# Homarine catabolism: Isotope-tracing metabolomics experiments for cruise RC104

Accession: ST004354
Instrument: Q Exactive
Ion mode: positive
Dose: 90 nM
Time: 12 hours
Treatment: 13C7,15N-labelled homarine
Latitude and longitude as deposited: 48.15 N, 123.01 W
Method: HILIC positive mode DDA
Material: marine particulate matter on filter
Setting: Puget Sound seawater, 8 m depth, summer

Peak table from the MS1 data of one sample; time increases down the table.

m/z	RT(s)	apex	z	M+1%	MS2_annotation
247.057	651	1.4e5	1	8
289.139	651	4.9e4	-	-
176.128	653	4.9e5	1	9	C8H18NO3+
198.010	653	4.5e5	-	-
200.007	653	1.5e5	-	-
174.994	653	5.2e4	-	-
169.093	654	7.6e5	-	-
152.983	654	2.6e5	1	14
168.096	654	1.1e5	-	-
162.076	654	8.6e4	1	15
167.086	654	4.6e4	-	-
168.090	655	1.9e5	-	-
104.074	655	7.0e4	-	-
151.083	655	4.7e4	-	-
167.093	657	8.6e4	-	-
159.076	658	4.7e5	1	6
156.984	658	3.3e5	-	-
170.994	658	1.3e5	-	-
192.123	658	1.1e5	1	10
181.108	659	1.8e5	-	-
176.092	660	1.1e5	1	14
158.981	660	1.1e5	-	-
115.958	660	6.1e4	-	-
159.017	662	1.5e5	1	6
168.961	662	6.7e4	-	-
142.007	662	5.3e4	-	-
170.958	662	4.4e4	-	-
184.030	663	5.6e5	1	9
183.034	663	1.5e5	-	-
252.144	665	2.4e6	1	11	C10H22NO6+
287.932	665	6.3e4	1	31
101.108	665	4.9e4	-	-
289.929	666	9.9e4	1	23
161.092	666	4.8e4	-	-
182.033	667	1.3e6	1	6
141.006	669	4.1e5	1	4
257.989	670	4.1e4	-	-
198.997	671	9.6e4	1	25
193.053	671	7.4e4	-	-	C7H13O4S+
240.022	671	5.8e4	1	21
214.974	671	5.7e4	-	-
100.025	674	1.4e5	-	-
102.034	674	1.2e5	-	-
179.074	675	1.3e6	1	8	C7H14O3S [M+H]+
117.055	675	1.0e5	-	-
120.066	675	6.2e4	-	-
62.061	677	1.6e5	-	-
245.113	678	9.1e5	1	11
158.165	678	5.1e4	-	-
206.102	678	4.3e4	-	-	C8H16NO5+
181.031	680	8.0e5	-	-
166.046	680	6.6e5	-	-
115.123	680	3.6e5	-	-
126.022	680	2.5e5	-	-	C2H7NO3S [M+H]+
199.041	680	1.4e5	-	-
239.021	680	1.4e5	-	-
73.532	680	5.7e4	-	-
437.996	680	4.2e4	-	-
163.033	680	4.1e4	-	-
164.067	681	8.0e6	1	6
165.068	681	1.0e6	-	-
167.068	681	7.8e4	-	-
90.055	682	2.4e5	1	4
146.980	682	7.7e4	-	-
130.047	684	1.1e5	-	-
166.064	685	1.2e6	-	-
258.110	686	8.6e5	1	8	C8H21NO6P+
132.077	686	6.1e5	1	5
269.010	686	8.0e4	1	26
165.064	686	7.8e4	-	-
90.092	688	6.0e5	1	5
209.048	688	2.0e5	-	-
89.108	688	6.4e4	-	-
159.076	689	9.6e5	1	6	5-hydroxyectoine, C6H10N2O3 [M+H]+
227.018	689	4.4e4	-	-
144.982	691	1.6e5	-	-
75.100	691	6.9e4	-	-
148.043	691	6.6e4	-	-
124.038	693	8.0e4	-	-
166.046	695	7.3e5	-	-
313.000	695	2.4e5	-	-
156.991	695	4.6e4	-	-
333.129	696	3.8e5	1	16
225.020	698	1.4e5	-	-
147.076	699	9.4e5	1	6	Glutamine, C5H10N2O3 [M+H]+
148.073	699	4.0e4	-	-
130.050	700	6.3e5	1	6
84.045	700	1.2e5	-	-
120.066	700	1.1e5	-	-
153.090	700	6.1e4	-	-
183.028	702	2.2e5	-	-
152.093	702	4.2e4	-	-
102.034	703	1.4e5	-	-
318.112	703	8.3e4	1	14
140.004	704	5.0e4	-	-
125.044	705	7.7e4	-	-
82.014	707	3.2e5	1	4
241.019	711	5.9e4	-	-
237.987	715	6.6e4	-	-
91.030	717	4.7e4	-	-
